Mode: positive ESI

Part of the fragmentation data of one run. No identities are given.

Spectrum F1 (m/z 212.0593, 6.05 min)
88.9526 30
89.0596 59
171.0329 323
189.0434 999
194.0813 92
195.1222 24
207.0540 483

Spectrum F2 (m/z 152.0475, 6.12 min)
78.9991 27
84.9602 9
88.0043 286
93.0697 6
96.0810 8
97.0095 205
100.0140 35
101.0251 10
106.0653 9
107.0490 7
110.0603 44
111.0202 32
115.9643 90
116.9721 9
124.0758 66
129.0204 35
133.9747 49
134.0598 14
138.9799 35
152.0472 999

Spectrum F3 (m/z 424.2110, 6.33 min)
84.9598 61
188.0594 45
198.0437 167
216.0547 999
234.0651 210
311.1274 411
329.1382 30

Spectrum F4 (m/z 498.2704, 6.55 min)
77.9242 20
86.0965 34
119.0494 26
120.0806 204
136.0757 999
140.0680 40
143.1180 48
165.1022 46
171.1129 147
187.1083 71
283.1439 200
289.1536 48
311.1383 36
328.1613 22
334.1764 193
451.6579 21

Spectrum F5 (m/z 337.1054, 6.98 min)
85.0654 22
120.0810 26
152.9263 24
222.1984 26
319.2060 28
337.1045 999

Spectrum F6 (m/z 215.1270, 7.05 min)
81.0702 323
95.0855 576
97.0649 705
99.0440 204
107.0855 169
109.0650 280
109.1013 232
121.1011 314
123.0806 727
127.1118 251
133.1014 249
137.0961 208
141.0908 162
151.0752 252
151.1119 317
155.1073 349
169.0861 686
179.1068 428
184.1699 93
197.1170 421
197.1359 317
215.1257 999

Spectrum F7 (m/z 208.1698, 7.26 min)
84.9599 414
102.9703 93
120.9809 33
125.9863 65
143.9970 175
149.0598 21
162.0076 17
162.0915 10
180.1384 11
190.0499 18
190.0863 13
190.1223 8
208.1698 999

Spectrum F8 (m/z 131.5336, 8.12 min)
78.9990 26
79.0181 43
86.0965 34
88.0043 999
88.0231 151
97.0096 491
99.0033 26
100.0136 21
106.0148 26
111.0202 25
115.9641 281
116.9720 59
122.0192 67
125.9608 24

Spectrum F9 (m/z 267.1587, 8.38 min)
81.0700 152
93.0700 106
95.0856 185
107.0854 135
109.1012 148
121.1011 116
123.0802 118
133.1012 109
145.1012 184
147.1169 123
163.1122 109
171.1166 114
185.1318 113
189.1272 220
203.1430 254
207.1384 158
209.1165 121
220.9059 167
221.1539 125
231.1377 251
249.1483 362
267.1570 999

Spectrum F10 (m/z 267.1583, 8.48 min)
81.0701 203
93.0700 179
95.0855 265
99.0440 213
105.0699 164
107.0856 250
109.1012 182
119.0854 240
121.1012 246
123.0806 180
133.1013 214
145.1012 166
167.1067 194
189.1270 194
203.1431 184
220.9061 252
221.1535 174
231.1380 331
237.1643 263
249.1478 402
249.1839 198
267.1570 999

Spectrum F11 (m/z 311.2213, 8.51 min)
93.0699 346
99.0804 306
105.0700 525
107.0856 920
109.1013 429
119.0856 345
121.1014 287
123.0805 438
125.0962 347
127.1118 579
133.1009 314
135.1171 285
147.1168 295
149.0233 471
155.1067 427
175.1484 629
189.1273 418
193.1589 999
211.1694 856
275.2002 414
293.2110 425
311.2176 569

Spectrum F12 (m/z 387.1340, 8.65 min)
90.9478 525
128.9633 169
131.9870 163
151.9766 179
156.9587 165
157.9661 188
170.0022 238
172.0181 226
185.9977 237
188.0134 198
200.0126 200
204.0083 242
206.0239 304
208.0393 999
216.0084 337
218.0237 279
231.0904 450
236.0342 268
254.0957 380
290.1172 896
300.1010 589
318.1122 475
